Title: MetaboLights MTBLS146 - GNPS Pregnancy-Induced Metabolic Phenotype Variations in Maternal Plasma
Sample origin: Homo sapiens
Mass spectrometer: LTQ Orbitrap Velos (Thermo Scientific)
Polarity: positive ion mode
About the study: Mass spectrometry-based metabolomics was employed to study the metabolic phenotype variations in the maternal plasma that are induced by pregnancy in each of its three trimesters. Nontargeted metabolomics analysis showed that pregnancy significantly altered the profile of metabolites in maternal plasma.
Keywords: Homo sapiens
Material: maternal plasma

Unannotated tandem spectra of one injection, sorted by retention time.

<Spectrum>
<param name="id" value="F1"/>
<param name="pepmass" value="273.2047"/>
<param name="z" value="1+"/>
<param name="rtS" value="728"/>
<mz_values>111.1265 129.1367 143.0954 161.1097 215.2181 228.2048 229.1958 230.2048 241.1436 243.1586 255.2144</mz_values>
<intensity_values>39 95 767 1000 28 31 31 25 164 27 30</intensity_values>
</Spectrum>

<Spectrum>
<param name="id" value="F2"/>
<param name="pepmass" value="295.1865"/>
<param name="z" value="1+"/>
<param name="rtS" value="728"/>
<mz_values>183.0874 199.2126 202.9739 218.9363 223.0448 232.8867 233.9677 235.2061 237.2678 249.2767 250.8801 252.1957 262.2269 263.3210 265.1100 266.2758 267.2293 279.2229</mz_values>
<intensity_values>631 37 58 43 22 1000 51 33 27 30 112 51 48 207 123 21 37 24</intensity_values>
</Spectrum>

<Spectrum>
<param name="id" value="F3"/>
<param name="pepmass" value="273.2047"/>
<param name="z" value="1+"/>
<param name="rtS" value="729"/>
<mz_values>111.0654 129.0904 143.0713 161.0971 227.2022 228.2097 229.1745 230.2475 241.2064 245.1107 255.2285</mz_values>
<intensity_values>46 66 786 1000 30 28 53 36 180 35 42</intensity_values>
</Spectrum>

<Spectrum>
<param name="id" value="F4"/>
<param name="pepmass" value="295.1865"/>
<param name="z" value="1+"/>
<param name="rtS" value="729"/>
<mz_values>161.2106 183.0695 213.2566 223.0928 232.8937 233.9356 235.0911 237.1194 238.2235 250.8432 252.2730 253.2543 263.2684 264.1941 265.1689 266.2856 267.2250 277.2784 280.1816</mz_values>
<intensity_values>28 479 21 43 1000 44 23 62 52 107 34 38 137 53 100 41 27 241 46</intensity_values>
</Spectrum>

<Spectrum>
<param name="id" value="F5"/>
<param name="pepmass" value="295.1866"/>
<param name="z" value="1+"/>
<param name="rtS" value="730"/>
<mz_values>163.1692 183.0308 199.1118 211.2294 218.7487 232.8673 233.9672 237.1290 238.1481 239.0662 241.2070 250.2119 251.0315 252.0347 253.0692 263.2674 264.1838 265.0728 267.2265 277.2570 281.3139</mz_values>
<intensity_values>21 490 24 35 35 1000 53 32 35 20 29 63 101 24 34 124 47 97 36 220 21</intensity_values>
</Spectrum>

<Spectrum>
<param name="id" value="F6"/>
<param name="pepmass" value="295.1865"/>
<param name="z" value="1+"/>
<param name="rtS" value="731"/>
<mz_values>183.0468 205.2387 218.9577 223.0902 232.8875 234.0105 237.2507 238.2278 245.2258 249.2614 251.1136 252.1545 253.1691 263.2699 265.1150 266.2447 267.2149 277.2871 278.3033 281.2043</mz_values>
<intensity_values>458 26 29 37 1000 60 35 32 26 32 80 41 26 148 102 31 33 290 42 24</intensity_values>
</Spectrum>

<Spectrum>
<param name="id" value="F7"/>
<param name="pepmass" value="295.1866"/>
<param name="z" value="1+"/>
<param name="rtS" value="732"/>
<mz_values>183.0848 199.1271 218.8788 223.0494 232.8967 233.8508 235.1608 236.2659 237.2443 238.1790 239.1307 250.2949 250.9583 252.1302 262.2123 263.2327 264.2269 265.1712 266.2418 267.2103 277.2935 280.2096</mz_values>
<intensity_values>391 20 48 33 1000 46 21 20 33 39 33 25 75 37 33 176 44 118 28 45 202 26</intensity_values>
</Spectrum>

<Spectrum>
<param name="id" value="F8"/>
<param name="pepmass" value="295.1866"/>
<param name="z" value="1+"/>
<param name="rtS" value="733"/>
<mz_values>183.0675 218.9422 232.9364 233.9424 251.1534 252.2557 253.2431 263.1815 264.2343 265.1442 267.1978 277.2787 279.3309 280.2668</mz_values>
<intensity_values>305 32 1000 44 62 25 25 148 33 76 75 126 20 33</intensity_values>
</Spectrum>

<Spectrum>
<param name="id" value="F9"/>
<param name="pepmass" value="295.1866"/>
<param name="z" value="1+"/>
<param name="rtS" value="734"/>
<mz_values>183.0568 218.9976 232.8746 233.9275 235.1044 238.2329 245.2601 249.2419 250.8864 252.0858 259.2100 263.0579 264.1121 265.0894 267.1607 277.2130 279.2999</mz_values>
<intensity_values>392 27 1000 65 21 24 42 26 58 49 25 149 31 107 39 247 28</intensity_values>
</Spectrum>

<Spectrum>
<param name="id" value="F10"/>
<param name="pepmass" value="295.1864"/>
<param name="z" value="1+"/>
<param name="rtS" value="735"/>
<mz_values>183.0778 219.0711 232.8769 233.9484 235.1503 238.2854 239.2141 249.2461 250.0909 251.1168 252.2087 253.3002 259.2517 263.3009 264.2787 265.1267 266.1488 267.2404 277.2923 279.2381</mz_values>
<intensity_values>347 34 1000 48 27 49 28 29 37 85 56 21 25 130 48 113 28 55 205 30</intensity_values>
</Spectrum>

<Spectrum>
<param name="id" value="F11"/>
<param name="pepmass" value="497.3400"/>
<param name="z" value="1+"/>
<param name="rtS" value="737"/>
<mz_values>185.1095 478.6620 479.5378</mz_values>
<intensity_values>38 1000 446</intensity_values>
</Spectrum>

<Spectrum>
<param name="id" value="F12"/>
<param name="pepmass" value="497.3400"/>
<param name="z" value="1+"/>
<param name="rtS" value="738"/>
<mz_values>185.1116 478.6573 479.4920</mz_values>
<intensity_values>36 1000 508</intensity_values>
</Spectrum>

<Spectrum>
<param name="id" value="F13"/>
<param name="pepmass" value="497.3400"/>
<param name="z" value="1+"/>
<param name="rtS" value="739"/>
<mz_values>185.0693 258.1644 479.3307 480.0121</mz_values>
<intensity_values>98 23 1000 52</intensity_values>
</Spectrum>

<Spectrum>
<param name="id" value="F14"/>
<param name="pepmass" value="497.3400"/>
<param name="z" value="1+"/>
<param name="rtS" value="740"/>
<mz_values>185.0908 478.6620 479.4282</mz_values>
<intensity_values>34 1000 393</intensity_values>
</Spectrum>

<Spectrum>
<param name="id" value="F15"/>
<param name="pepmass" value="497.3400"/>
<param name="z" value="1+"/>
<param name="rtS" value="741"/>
<mz_values>185.1277 478.6706 479.5322</mz_values>
<intensity_values>33 1000 613</intensity_values>
</Spectrum>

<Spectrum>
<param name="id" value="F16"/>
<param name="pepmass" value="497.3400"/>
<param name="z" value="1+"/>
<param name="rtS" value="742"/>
<mz_values>185.1209 478.6643 479.5249</mz_values>
<intensity_values>33 1000 422</intensity_values>
</Spectrum>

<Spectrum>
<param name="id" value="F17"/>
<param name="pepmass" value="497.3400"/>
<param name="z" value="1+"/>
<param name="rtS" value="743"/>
<mz_values>184.1530 185.1197 478.6659 479.4483</mz_values>
<intensity_values>316 26 1000 293</intensity_values>
</Spectrum>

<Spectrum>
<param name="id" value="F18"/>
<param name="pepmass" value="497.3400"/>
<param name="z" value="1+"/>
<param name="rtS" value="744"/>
<mz_values>185.0900 478.6646 479.5789</mz_values>
<intensity_values>37 1000 524</intensity_values>
</Spectrum>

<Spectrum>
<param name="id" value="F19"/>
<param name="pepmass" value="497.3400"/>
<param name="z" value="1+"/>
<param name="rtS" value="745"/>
<mz_values>185.0699 258.1904 479.3454 480.0781</mz_values>
<intensity_values>100 22 1000 35</intensity_values>
</Spectrum>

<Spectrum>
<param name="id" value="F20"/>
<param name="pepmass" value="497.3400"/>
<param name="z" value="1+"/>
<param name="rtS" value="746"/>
<mz_values>184.0477 185.0250 478.5659 479.3250</mz_values>
<intensity_values>270 23 1000 235</intensity_values>
</Spectrum>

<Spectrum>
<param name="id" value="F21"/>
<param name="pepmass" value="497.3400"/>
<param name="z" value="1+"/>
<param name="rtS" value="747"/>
<mz_values>185.1275 478.6636 479.4218</mz_values>
<intensity_values>26 1000 283</intensity_values>
</Spectrum>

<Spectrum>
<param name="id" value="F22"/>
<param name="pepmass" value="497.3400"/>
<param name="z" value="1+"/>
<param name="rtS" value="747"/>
<mz_values>184.0916 185.0882 478.4081 479.3622 480.0300</mz_values>
<intensity_values>511 62 1000 748 24</intensity_values>
</Spectrum>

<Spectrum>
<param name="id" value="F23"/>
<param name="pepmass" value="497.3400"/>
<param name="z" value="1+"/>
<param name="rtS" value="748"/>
<mz_values>184.1099 185.0479 479.3490 480.0690</mz_values>
<intensity_values>1000 86 873 32</intensity_values>
</Spectrum>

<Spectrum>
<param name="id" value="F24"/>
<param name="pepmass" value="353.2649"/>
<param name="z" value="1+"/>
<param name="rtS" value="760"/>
<mz_values>160.1863 165.1147 187.9251 189.1535 219.2578 225.2082 251.7153 261.9877 265.2087 268.0627 269.1484 279.2751 281.2413 293.1886 294.2088 295.2774 296.3669 297.3415 307.2262 308.3026 309.1331 311.3368 312.2296 321.3889 322.3871 323.1089 325.0197 326.1553 330.3727 333.2525 335.3616 337.3305 338.3528 341.2172 350.3893 351.2630</mz_values>
<intensity_values>52 50 58 69 72 107 117 120 63 155 74 223 184 931 109 265 93 362 251 458 366 273 64 344 195 938 696 64 51 82 1000 55 136 118 88 66</intensity_values>
</Spectrum>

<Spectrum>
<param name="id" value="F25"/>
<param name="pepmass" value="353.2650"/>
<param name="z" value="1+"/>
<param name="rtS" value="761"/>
<mz_values>147.0813 161.1820 181.0398 187.1092 192.1896 201.1210 203.1169 242.0273 249.1049 251.1571 264.8735 266.2339 271.2577 277.2589 279.1629 280.1217 281.2704 293.0658 307.2544 308.2999 309.2025 310.2397 311.2104 317.3718 320.3925 321.3290 322.8591 323.9042 325.1090 331.3644 334.3749 335.3371 336.3435 338.3539 344.2916 349.3238</mz_values>
<intensity_values>81 82 82 124 124 80 73 128 84 90 125 70 105 146 183 100 190 814 534 305 761 118 341 210 229 342 1000 270 554 95 344 875 879 143 212 112</intensity_values>
</Spectrum>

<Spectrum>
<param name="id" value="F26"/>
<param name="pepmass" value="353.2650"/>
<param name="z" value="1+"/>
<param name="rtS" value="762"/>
<mz_values>157.0241 165.2079 175.1710 181.7821 210.2309 212.2257 213.2326 218.2349 225.0436 227.1884 237.8260 247.1405 251.2837 265.1207 267.1893 269.2473 277.0839 279.1855 291.2876 293.2465 297.0676 307.3307 309.3321 310.3198 311.3130 315.3529 320.3485 321.1922 323.1625 325.2546 326.2037 334.4034 335.3721 337.1125 339.2355 341.1073</mz_values>
<intensity_values>64 58 138 59 77 100 94 57 66 153 62 102 101 78 139 71 80 167 127 1000 250 376 389 259 167 147 290 338 754 385 111 107 619 67 131 77</intensity_values>
</Spectrum>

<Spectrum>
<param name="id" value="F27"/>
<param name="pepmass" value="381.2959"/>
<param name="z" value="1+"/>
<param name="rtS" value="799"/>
<mz_values>147.1482 163.2142 173.1838 189.1693 210.0614 215.1843 221.2746 222.9813 233.2071 235.1513 253.1562 265.1967 269.1746 273.3437 291.2565 292.2298 301.1632 307.2296 309.3514 311.3483 319.1252 320.2455 321.2733 322.2080 323.3155 325.1444 330.8781 333.8212 335.3686 336.3106 349.2083 350.7105 353.1254 360.0436 366.4375 368.0003</mz_values>
<intensity_values>78 81 79 164 66 114 59 60 146 97 83 185 335 55 105 68 75 70 90 84 101 128 338 125 103 354 56 87 442 242 1000 167 65 111 188 92</intensity_values>
</Spectrum>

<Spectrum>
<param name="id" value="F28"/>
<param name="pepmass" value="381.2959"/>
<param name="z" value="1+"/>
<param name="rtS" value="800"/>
<mz_values>133.1513 181.0683 184.1851 189.2409 213.1589 237.0941 241.0222 269.1725 276.2391 283.2851 291.2183 293.1723 296.2837 310.3530 311.2343 316.3556 319.2401 321.3068 322.1584 323.2826 325.1353 334.3225 335.2789 336.3828 337.1702 339.4177 345.3924 348.2100 349.3654 350.3061 351.0119 353.3564 361.1418 363.3985 364.6514 367.3143</mz_values>
<intensity_values>103 95 132 101 93 109 126 483 138 228 294 148 131 139 131 105 214 493 107 150 388 95 932 862 446 126 158 134 1000 212 315 517 127 995 207 117</intensity_values>
</Spectrum>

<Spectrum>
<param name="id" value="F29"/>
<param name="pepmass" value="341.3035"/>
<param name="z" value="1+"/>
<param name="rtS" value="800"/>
<mz_values>103.0733 109.1472 111.1457 117.1141 123.1439 125.1214 137.1231 149.1461 151.1855 153.1290 165.1568 173.1729 179.1663 187.1299 193.1679 201.2021 215.1689 229.2141 243.2654 249.2853 267.2864 285.3552 295.3327 309.2456 323.3795</mz_values>
<intensity_values>32 253 162 26 209 40 134 25 67 23 41 25 27 32 32 48 41 34 23 83 258 1000 28 66 31</intensity_values>
</Spectrum>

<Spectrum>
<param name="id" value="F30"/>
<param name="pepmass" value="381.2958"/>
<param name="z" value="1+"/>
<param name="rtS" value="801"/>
<mz_values>178.9581 210.0965 213.1635 215.2094 251.2353 253.0953 255.1714 263.1350 268.9321 271.3290 277.1467 280.2364 281.3188 283.3001 285.1579 291.2661 301.3321 306.0749 311.2444 321.2693 322.3126 323.2528 325.1242 335.2271 336.3716 337.3974 338.0828 339.2162 348.2968 349.2766 351.2302 363.2587 364.3225 368.1504 372.0964 377.3677</mz_values>
<intensity_values>72 222 71 109 129 112 80 71 350 75 72 96 125 586 105 241 128 96 88 1000 132 83 250 941 544 214 159 85 145 929 193 452 167 78 140 74</intensity_values>
</Spectrum>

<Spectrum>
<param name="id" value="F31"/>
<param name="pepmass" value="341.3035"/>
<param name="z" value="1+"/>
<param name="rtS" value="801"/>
<mz_values>103.0782 109.1373 111.1058 117.0991 121.1189 123.1263 125.1016 135.1362 137.1307 139.1127 149.1362 151.1162 153.1901 163.1468 165.1352 167.1593 173.0744 179.2150 187.1941 193.1532 201.2395 215.2029 229.2628 249.2732 265.3291 267.2974 285.3412 295.2659 309.2026 323.2160</mz_values>
<intensity_values>28 281 179 22 23 233 45 26 132 26 25 90 21 23 49 22 29 31 43 41 34 45 30 104 24 254 1000 22 52 34</intensity_values>
</Spectrum>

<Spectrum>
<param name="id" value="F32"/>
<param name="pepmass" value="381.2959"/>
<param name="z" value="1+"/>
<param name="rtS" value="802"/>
<mz_values>150.1343 177.1289 183.1121 189.1724 199.2505 210.2344 211.2558 235.1016 240.2362 242.9705 257.2439 265.3317 269.0116 271.2020 291.2642 293.1628 305.2952 307.3152 321.2801 321.9786 323.2135 324.3593 325.0336 335.3262 336.2758 338.2346 347.9084 349.2081 350.3578 351.0966 352.1760 353.6698 355.1681 362.3674 363.4328 366.3272</mz_values>
<intensity_values>64 73 121 50 74 49 51 128 58 56 60 81 469 53 117 294 119 113 519 78 99 128 96 237 637 132 70 1000 68 73 151 96 239 79 418 82</intensity_values>
</Spectrum>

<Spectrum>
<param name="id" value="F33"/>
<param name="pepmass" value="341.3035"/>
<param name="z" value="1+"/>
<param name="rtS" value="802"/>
<mz_values>103.0869 109.1164 111.1485 117.1469 123.1340 125.1217 135.1609 137.1378 139.0860 151.1894 153.1842 159.1296 165.1500 167.1977 173.1000 179.2332 187.1352 193.1404 201.1552 215.2336 247.2696 265.3106 267.2914 285.3473 309.3222 323.3922</mz_values>
<intensity_values>31 258 177 24 226 37 28 137 29 70 25 22 40 24 27 36 42 31 48 45 21 24 239 1000 45 23</intensity_values>
</Spectrum>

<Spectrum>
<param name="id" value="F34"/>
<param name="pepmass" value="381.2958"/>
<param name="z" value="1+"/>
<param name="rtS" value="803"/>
<mz_values>149.0213 161.1307 163.1642 175.1587 189.2036 210.1199 225.0706 233.0181 237.1605 251.1691 255.1375 261.2839 269.1622 281.3237 291.3098 292.2871 297.1274 307.6793 311.3638 320.0229 321.2077 321.8908 323.3766 325.3134 326.0819 337.2498 338.6661 343.3745 345.3892 349.3290 351.3374 361.3857 363.4171 364.2039 371.3381 372.8194</mz_values>
<intensity_values>90 159 130 112 105 143 82 118 95 245 125 79 480 82 202 68 115 281 253 142 1000 65 70 506 68 218 167 120 143 705 155 63 637 178 126 120</intensity_values>
</Spectrum>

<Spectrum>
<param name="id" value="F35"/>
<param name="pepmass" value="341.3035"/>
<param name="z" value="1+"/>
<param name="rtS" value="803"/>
<mz_values>99.1294 101.1408 103.1267 109.1477 113.0899 121.1355 123.1573 127.1154 137.1765 141.1613 149.1351 151.1729 153.1646 159.2036 163.1588 165.1808 167.1866 173.1484 179.2186 187.1910 191.1839 193.2159 195.2015 199.2241 201.1701 207.2390 209.2267 215.2210 229.2690 243.2444 277.3077 295.2980 297.2699 305.2780 309.3218 323.3346</mz_values>
<intensity_values>25 25 114 1000 37 93 843 51 562 31 83 263 89 65 52 152 90 143 106 144 54 129 42 27 168 24 35 158 127 79 36 90 31 27 219 110</intensity_values>
</Spectrum>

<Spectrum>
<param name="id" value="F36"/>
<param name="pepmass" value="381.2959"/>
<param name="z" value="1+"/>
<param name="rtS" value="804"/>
<mz_values>121.0757 149.0950 166.9057 173.0492 189.1317 195.2147 209.0906 210.0553 235.0839 237.1292 240.2794 249.1132 251.1875 253.2874 256.0829 265.2627 269.0511 279.2964 283.2412 291.1192 293.3194 317.2449 320.2132 321.3517 322.3133 325.1574 328.1680 335.3520 336.3002 339.3694 345.2463 349.1283 349.9486 351.8747 353.0329 362.3269</mz_values>
<intensity_values>110 79 77 81 378 236 77 190 70 129 140 70 149 113 99 82 146 112 491 86 198 96 163 1000 148 215 158 587 366 70 136 954 78 79 290 192</intensity_values>
</Spectrum>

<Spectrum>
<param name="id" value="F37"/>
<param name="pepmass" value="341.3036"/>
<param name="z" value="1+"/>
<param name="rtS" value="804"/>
<mz_values>97.1364 103.0872 109.1198 111.1106 117.1549 123.1145 125.1104 135.1146 137.1204 151.1478 153.1194 165.1234 179.2085 187.1799 201.1779 229.1797 243.2648 249.2966 265.3110 267.3265 277.3280 285.3278 309.2915 323.3172</mz_values>
<intensity_values>24 36 264 175 23 224 47 26 163 67 27 57 33 42 34 31 20 88 22 244 21 1000 47 30</intensity_values>
</Spectrum>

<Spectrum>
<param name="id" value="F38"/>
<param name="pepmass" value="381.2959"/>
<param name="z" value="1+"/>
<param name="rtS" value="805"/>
<mz_values>135.0001 139.0678 147.0881 157.0028 159.1361 187.1019 188.1985 189.2380 245.2167 249.2072 269.1179 274.9439 280.2629 283.3544 287.1837 291.2048 293.2104 301.3423 307.3096 312.0222 321.3823 323.2764 333.3034 335.3076 336.4089 337.2713 338.2602 339.1509 345.3313 347.3994 349.3704 350.6604 353.3842 363.3652 366.3876 381.2907</mz_values>
<intensity_values>108 83 81 103 86 73 84 222 97 111 298 74 100 276 86 313 126 185 128 82 1000 152 126 851 490 213 79 102 233 73 809 180 177 675 93 218</intensity_values>
</Spectrum>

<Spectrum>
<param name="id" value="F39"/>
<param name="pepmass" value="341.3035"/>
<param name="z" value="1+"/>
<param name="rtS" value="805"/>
<mz_values>107.1095 109.1394 111.1017 121.1392 123.1084 125.1470 135.1173 137.1092 149.1682 151.1513 163.1482 165.1708 173.1429 187.1532 193.1405 201.1831 215.2116 243.2101 249.2645 265.3141 267.3135 285.3496 309.2684 323.3900</mz_values>
<intensity_values>20 287 163 24 216 50 30 148 22 68 27 39 26 43 27 48 41 20 106 22 230 1000 49 27</intensity_values>
</Spectrum>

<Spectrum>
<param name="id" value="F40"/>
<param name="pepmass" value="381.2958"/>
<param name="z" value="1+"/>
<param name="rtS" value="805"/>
<mz_values>157.1092 185.1417 187.1133 193.2500 210.1414 211.1458 213.1740 223.1967 227.0008 235.0540 249.1219 253.2273 269.1705 279.2089 283.2967 291.1681 293.2883 296.2400 301.3723 305.3750 307.3397 321.3960 323.3688 325.2232 335.3833 337.2661 338.2591 345.3468 349.3173 350.3268 351.3423 352.1057 353.2128 363.4234 365.2293 372.9409</mz_values>
<intensity_values>48 42 73 138 71 73 55 46 46 68 63 64 298 59 384 105 67 46 40 74 55 1000 44 402 230 121 133 154 985 132 180 102 77 525 52 79</intensity_values>
</Spectrum>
